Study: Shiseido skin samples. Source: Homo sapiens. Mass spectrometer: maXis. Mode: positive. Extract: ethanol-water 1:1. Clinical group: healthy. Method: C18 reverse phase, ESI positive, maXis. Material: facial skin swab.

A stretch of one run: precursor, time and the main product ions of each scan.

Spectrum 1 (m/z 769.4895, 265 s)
	[769.4868,100]
	[767.5521,4]
	[765.5808,5]
	[738.4579,4]
	[731.1661,4]
	[722.6545,5]
	[722.3419,8]
	[708.7987,4]
	[683.6600,4]
	[676.1950,4]
	[675.7467,4]
	[641.3790,6]
	[638.2809,5]
	[598.2477,4]
	[595.5119,5]
	[591.7502,4]
	[576.0116,5]
	[574.5588,4]
	[529.7609,4]
	[527.1476,4]
	[484.7876,6]
	[421.1233,4]
	[414.1462,4]
	[405.2500,4]
	[394.4282,4]
	[391.1670,4]
	[364.0973,5]
	[343.2076,4]
	[313.1068,5]
	[310.1121,4]
	[302.1322,5]
	[282.9953,4]
	[268.1232,4]
	[195.1216,4]
	[133.0810,4]
	[121.0649,4]

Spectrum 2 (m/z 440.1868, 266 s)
	[440.1854,100]
	[432.2130,12]
	[432.1712,15]
	[431.6890,27]
	[431.1857,13]
	[391.0117,11]
	[383.2518,11]
	[383.1972,15]
	[365.2271,12]
	[357.2569,11]
	[349.0032,11]
	[343.2333,10]
	[325.0149,17]
	[321.1071,12]
	[305.1540,11]
	[273.0017,11]
	[266.0155,10]
	[238.9827,16]
	[234.0012,15]
	[233.0101,12]
	[226.1062,19]
	[222.1478,12]
	[209.0146,14]
	[208.9921,13]
	[204.9997,20]
	[200.1293,19]
	[189.0051,18]
	[186.9945,13]
	[175.1516,15]
	[159.0023,15]
	[149.0993,17]
	[146.0516,20]
	[131.0636,16]
	[103.0790,21]
	[101.0624,13]
	[83.0816,17]

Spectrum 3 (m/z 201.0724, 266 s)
	[201.0723,100]
	[190.0427,17]
	[182.9829,15]
	[160.9619,11]
	[152.9534,18]
	[122.0952,3]

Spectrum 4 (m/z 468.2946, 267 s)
	[466.3347,23]
	[466.2306,34]
	[454.2541,22]
	[448.8667,51]
	[447.2576,29]
	[405.2729,29]
	[376.8246,34]
	[361.0178,29]
	[359.1992,39]
	[353.2027,29]
	[341.2078,25]
	[303.0966,32]
	[284.8770,26]
	[275.1669,24]
	[275.1058,41]
	[255.8890,23]
	[246.1463,43]
	[238.1579,24]
	[237.1340,35]
	[226.2117,26]
	[224.1255,41]
	[211.9928,22]
	[199.0977,37]
	[180.1131,22]
	[179.1326,33]
	[177.1073,62]
	[175.1314,24]
	[175.0977,27]
	[161.1177,41]
	[158.0932,38]
	[147.1002,35]
	[127.0755,30]
	[117.0901,46]
	[103.0752,100]

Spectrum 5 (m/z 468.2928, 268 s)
	[465.2428,55]
	[454.5136,51]
	[450.9303,45]
	[446.8129,48]
	[446.2386,50]
	[445.2454,55]
	[434.8513,40]
	[411.2346,43]
	[405.2148,40]
	[399.2073,43]
	[388.8930,49]
	[387.8633,55]
	[346.9854,39]
	[338.1962,43]
	[320.1235,69]
	[306.2004,44]
	[295.1277,48]
	[279.1156,45]
	[278.1529,66]
	[275.1671,67]
	[267.1757,59]
	[266.9188,57]
	[245.0768,43]
	[219.1312,55]
	[205.1435,49]
	[177.1192,67]
	[175.1081,58]
	[162.1078,89]
	[154.0796,45]
	[143.0880,55]
	[133.0883,50]
	[131.1055,49]
	[131.0718,65]
	[118.0934,47]
	[117.0927,68]
	[103.0779,100]

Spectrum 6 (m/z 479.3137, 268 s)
	[477.2566,73]
	[476.7692,34]
	[462.8733,28]
	[454.8082,59]
	[451.7487,41]
	[442.1666,31]
	[440.9581,34]
	[423.1147,50]
	[416.8475,33]
	[408.0492,40]
	[403.2169,34]
	[398.3103,34]
	[392.9781,29]
	[367.3963,35]
	[362.3826,61]
	[355.3113,39]
	[353.9736,64]
	[341.4002,52]
	[328.8651,31]
	[288.0014,31]
	[245.0645,35]
	[225.1307,43]
	[209.1565,32]
	[202.1176,51]
	[183.0234,40]
	[182.9397,50]
	[176.0829,34]
	[173.1082,38]
	[147.1029,54]
	[134.0872,39]
	[133.9688,34]
	[133.0822,50]
	[131.0676,50]
	[117.0884,28]
	[103.0787,100]
	[89.0598,50]

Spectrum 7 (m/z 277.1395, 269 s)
	[277.1415,87]
	[264.0254,10]
	[259.1201,9]
	[258.0919,19]
	[255.1198,3]
	[248.9418,12]
	[237.0663,11]
	[231.1848,13]
	[219.0552,81]
	[209.0652,14]
	[202.9873,10]
	[201.0434,100]
	[195.0454,17]
	[194.9051,9]
	[183.0336,18]
	[171.0350,13]
	[165.0235,15]

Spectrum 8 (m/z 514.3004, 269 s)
	[514.3000,100]
	[512.3802,8]
	[511.8187,15]
	[511.7884,10]
	[509.2740,8]
	[504.3123,11]
	[493.2249,8]
	[470.9973,8]
	[467.2442,8]
	[459.2644,10]
	[455.1079,10]
	[451.4901,10]
	[448.8456,11]
	[447.7933,12]
	[438.3525,9]
	[415.3633,9]
	[381.0565,9]
	[370.1220,13]
	[366.9795,9]
	[311.0756,13]
	[301.0185,10]
	[288.2802,10]
	[271.9279,11]
	[271.0742,11]
	[267.1604,8]
	[252.9438,10]
	[236.1376,10]
	[227.1336,12]
	[221.1371,8]
	[209.1386,10]
	[189.0469,9]
	[179.1128,8]
	[147.0988,8]
	[133.0834,15]
	[117.0870,21]
	[103.0764,24]

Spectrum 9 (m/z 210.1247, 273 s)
	[203.1230,32]
	[202.1217,42]
	[201.1216,100]
	[201.0578,40]
	[194.1721,34]
	[193.0817,27]
	[192.1095,10]
	[191.9398,31]
	[180.0871,7]
	[177.9142,10]
	[175.1573,19]
	[175.0914,42]
	[175.0728,29]
	[166.0463,24]
	[164.9256,33]
	[161.1145,37]
	[157.0702,43]
	[157.0247,20]
	[151.8699,12]
	[149.9901,49]
	[129.0753,32]
	[87.0686,7]

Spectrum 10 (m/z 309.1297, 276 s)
	[309.1314,100]
	[300.8969,6]
	[299.9101,6]
	[280.1436,7]
	[279.1979,10]
	[274.8871,10]
	[271.9444,9]
	[263.0869,5]
	[247.8644,7]
	[240.1508,4]
	[233.8965,7]
	[215.0576,8]
	[212.9139,4]
	[211.0647,8]
	[209.1119,5]
	[202.1069,7]
	[175.1241,7]
	[117.0912,7]

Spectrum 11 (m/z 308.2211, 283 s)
	[308.2236,100]
	[306.1729,11]
	[295.1509,12]
	[291.8923,15]
	[272.8810,19]
	[270.8677,14]
	[264.0626,4]
	[263.2051,14]
	[260.9271,4]
	[234.1866,11]
	[222.8902,16]
	[199.0333,9]
	[190.0899,10]
	[187.0745,5]
	[184.1360,11]
	[169.1268,9]
	[122.0574,11]
	[101.1019,17]

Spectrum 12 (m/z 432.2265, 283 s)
	[432.2276,100]
	[430.2507,46]
	[429.8956,13]
	[429.2495,12]
	[421.2370,14]
	[414.0773,12]
	[404.2301,34]
	[387.2208,14]
	[386.8530,11]
	[383.8278,12]
	[380.0364,13]
	[379.3448,12]
	[379.2064,19]
	[379.0280,16]
	[372.8790,17]
	[371.2247,11]
	[360.1985,25]
	[351.8775,15]
	[350.0305,12]
	[312.8887,17]
	[301.0838,18]
	[299.0553,11]
	[296.1022,13]
	[283.1124,11]
	[270.1600,15]
	[270.0143,11]
	[245.0466,16]
	[224.1326,23]
	[221.1331,11]
	[207.0531,68]
	[190.1234,19]
	[181.0362,11]
	[175.1089,13]
	[145.0155,14]
	[117.0911,13]
	[95.0855,15]

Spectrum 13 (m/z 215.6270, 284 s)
	[214.0436,50]
	[207.9074,21]
	[207.0467,36]
	[198.1892,100]
	[196.1416,18]
	[196.0145,25]
	[192.9698,25]
	[189.0391,38]
	[180.1730,96]
	[172.0044,10]
	[163.0311,47]
	[147.0119,48]
	[143.8430,10]
	[129.9831,58]
	[100.9901,56]
	[96.0792,72]
	[85.1024,54]

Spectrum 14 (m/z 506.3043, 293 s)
	[506.3053,100]
	[504.3277,6]
	[504.2986,7]
	[503.8305,10]
	[503.2973,5]
	[498.4982,12]
	[476.8823,5]
	[354.1970,5]
	[259.1520,5]
	[238.9583,7]
	[232.1160,5]
	[231.1417,6]
	[205.1438,5]
	[191.1271,8]
	[187.1168,5]
	[177.1102,10]
	[161.1137,9]
	[147.1023,24]
	[133.0882,15]
	[117.0906,11]
	[103.1128,5]
	[103.0751,46]

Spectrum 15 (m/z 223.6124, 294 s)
	[221.8087,5]
	[215.1129,87]
	[206.9749,15]
	[205.0138,22]
	[188.9585,11]
	[184.9374,27]
	[184.0442,40]
	[177.0508,55]
	[172.1101,14]
	[157.1954,5]
	[150.0285,17]
	[149.0242,100]
	[131.0875,16]
	[121.0304,26]

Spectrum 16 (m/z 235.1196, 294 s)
	[228.8422,16]
	[218.0514,59]
	[215.1051,74]
	[214.9482,17]
	[213.0134,52]
	[206.1044,99]
	[188.9911,37]
	[145.0235,10]
	[133.0132,100]

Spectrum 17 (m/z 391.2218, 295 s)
	[391.2198,69]
	[389.4616,53]
	[388.9006,24]
	[384.2154,30]
	[374.3420,25]
	[374.1567,23]
	[370.9937,37]
	[367.1925,33]
	[363.4224,24]
	[355.1944,21]
	[350.9402,32]
	[345.2442,22]
	[345.1285,22]
	[337.2185,100]
	[332.8666,23]
	[330.2022,23]
	[325.1333,20]
	[321.1807,22]
	[316.8401,34]
	[314.1763,20]
	[294.8997,28]
	[291.2161,24]
	[287.1861,25]
	[280.1936,22]
	[270.1421,22]
	[269.0297,23]
	[255.0111,23]
	[252.1585,26]
	[241.1886,23]
	[240.1942,100]
	[178.1566,37]
	[171.0640,25]
	[149.0257,30]
	[133.0883,27]
	[132.9892,21]
	[103.0714,23]

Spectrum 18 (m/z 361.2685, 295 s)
	[361.2644,13]
	[359.2444,2]
	[343.2212,2]
	[248.9191,2]
	[227.2212,18]
	[226.2164,100]

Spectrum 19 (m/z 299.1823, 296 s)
	[299.1815,34]
	[297.2310,16]
	[284.1991,28]
	[283.1763,30]
	[281.9083,24]
	[281.1793,10]
	[275.1475,16]
	[271.8931,22]
	[266.0202,16]
	[255.1608,16]
	[251.9659,15]
	[240.2329,8]
	[238.1666,17]
	[227.2232,31]
	[226.2187,16]
	[213.0094,32]
	[200.0914,21]
	[199.0911,100]
	[159.1329,4]
	[157.0835,31]
	[111.0457,18]
	[83.9325,4]

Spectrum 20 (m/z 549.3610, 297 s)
	[549.3588,100]
	[547.8572,24]
	[547.5170,49]
	[547.3693,40]
	[547.3202,52]
	[547.0008,41]
	[540.2914,35]
	[529.3324,32]
	[527.4940,27]
	[527.1949,32]
	[526.9817,25]
	[520.9207,26]
	[508.2870,22]
	[496.3210,31]
	[489.1657,25]
	[485.5388,37]
	[483.1428,25]
	[471.8000,24]
	[455.2152,27]
	[453.9674,29]
	[449.2640,26]
	[410.1895,31]
	[406.8409,24]
	[350.8849,30]
	[340.8260,23]
	[314.8648,33]
	[303.1669,28]
	[274.7072,25]
	[261.1280,26]
	[229.0346,26]
	[158.0853,28]
	[131.1043,40]
	[129.0894,26]
	[115.0576,33]
	[103.0748,68]
	[87.0427,25]

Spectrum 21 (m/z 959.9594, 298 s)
	[958.0143,100]
	[946.5569,21]
	[922.0085,39]
	[885.6619,34]
	[847.6229,31]
	[841.3887,40]
	[824.8917,20]
	[819.2858,40]
	[807.6434,60]
	[805.9747,39]
	[783.9962,56]
	[779.4559,60]
	[777.9846,47]
	[773.4743,43]
	[753.7989,59]
	[745.3293,70]
	[737.0141,42]
	[690.6966,52]
	[677.9781,62]
	[666.4703,35]
	[628.8014,18]
	[618.7302,34]
	[580.2709,15]
	[559.7076,42]
	[536.8610,40]
	[483.2679,41]
	[454.5214,64]
	[451.9771,62]
	[446.8438,22]
	[413.9405,27]
	[412.8026,20]
	[404.6969,35]
	[299.1165,60]
	[281.9338,33]
	[276.6911,11]
	[194.1580,25]

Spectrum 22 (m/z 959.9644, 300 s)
	[959.9706,100]
	[957.9812,26]
	[938.9280,21]
	[928.0007,22]
	[872.6969,21]
	[860.5994,14]
	[857.0953,19]
	[835.6577,19]
	[800.1780,22]
	[785.0477,21]
	[782.6508,19]
	[773.8093,24]
	[765.6605,23]
	[760.7076,15]
	[755.4706,18]
	[749.4294,20]
	[709.1723,22]
	[670.7118,18]
	[655.3633,15]
	[652.8734,18]
	[601.9379,19]
	[598.0850,21]
	[576.2499,26]
	[519.0507,17]
	[506.1165,21]
	[467.9670,22]
	[459.2813,22]
	[450.8030,16]
	[400.2390,17]
	[333.1360,21]
	[304.1893,27]
	[301.9298,23]
	[277.0084,23]
	[227.1221,20]
	[218.9907,22]
	[218.0821,23]

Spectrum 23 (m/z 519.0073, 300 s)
	[517.3218,14]
	[516.9886,10]
	[516.5023,33]
	[510.0033,14]
	[508.5323,23]
	[507.9929,36]
	[507.5000,100]
	[503.3704,10]
	[502.8069,14]
	[501.4607,13]
	[501.2910,12]
	[500.8413,11]
	[499.1431,14]
	[498.9971,14]
	[498.4983,39]
	[498.3627,15]
	[491.3214,12]
	[488.8058,9]
	[479.9672,11]
	[477.1497,11]
	[459.8206,13]
	[454.1645,17]
	[437.0002,13]
	[416.2585,12]
	[383.1808,13]
	[356.8339,10]
	[347.8247,13]
	[317.9374,10]
	[313.1774,13]
	[281.1893,13]
	[263.1784,9]
	[226.9131,19]
	[213.1068,10]
	[150.9718,11]
	[133.0878,11]
	[131.0995,11]

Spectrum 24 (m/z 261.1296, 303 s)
	[261.1300,100]
	[239.1310,9]
	[191.0368,2]
	[185.0641,2]
	[183.1673,11]

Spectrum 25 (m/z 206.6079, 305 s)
	[204.1038,100]
	[195.1010,51]
	[190.0222,17]
	[189.0194,48]
	[188.1113,30]
	[186.1074,37]
	[184.1791,24]
	[177.0912,27]
	[171.0085,59]
	[163.0658,23]
	[159.9909,25]
	[145.0303,30]
	[123.1227,14]
	[115.0021,22]
	[113.9994,24]
	[109.1000,23]
	[106.8596,6]
	[98.9919,23]
	[97.9911,40]

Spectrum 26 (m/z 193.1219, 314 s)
	[175.1565,38]
	[174.9686,63]
	[162.0427,67]
	[158.9680,58]
	[157.0204,61]
	[156.9708,100]
	[144.0314,58]
	[136.9668,66]
	[135.0428,54]
	[131.0013,40]

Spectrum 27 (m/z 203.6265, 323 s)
	[186.1135,49]
	[184.9936,48]
	[181.9830,96]
	[178.0147,100]
	[177.0236,94]
	[163.1045,65]
	[155.0198,63]
	[100.0046,74]

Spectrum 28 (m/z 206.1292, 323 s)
	[204.1281,79]
	[204.1004,5]
	[203.8442,6]
	[203.8047,6]
	[195.1212,100]
	[190.0545,22]
	[186.9303,23]
	[186.1180,95]
	[181.0361,19]
	[170.9662,35]
	[163.0341,46]
	[146.0725,27]
	[105.0361,78]
	[102.9965,47]

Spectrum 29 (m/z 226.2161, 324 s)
	[226.2163,100]
	[221.2070,1]
	[219.0285,2]
	[217.1398,3]
	[215.0204,3]
	[213.7503,4]
	[208.2137,3]
	[205.1136,1]
	[147.1194,4]
	[106.0369,3]
	[105.0261,1]
	[95.0850,3]
	[84.0142,1]

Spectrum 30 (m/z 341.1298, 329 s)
	[339.3455,18]
	[339.2852,100]
	[338.9017,50]
	[328.0380,36]
	[323.1144,22]
	[308.0465,19]
	[305.9132,5]
	[288.1460,40]
	[283.2302,46]
	[281.0942,43]
	[275.8530,28]
	[270.9064,24]
	[252.0416,33]
	[240.2300,47]
	[229.0798,34]
	[212.1438,38]
	[208.9674,26]
	[190.9550,33]
	[182.1173,47]
	[176.0268,31]
	[173.9388,25]
	[172.9411,64]
	[137.0944,42]
	[131.0823,49]
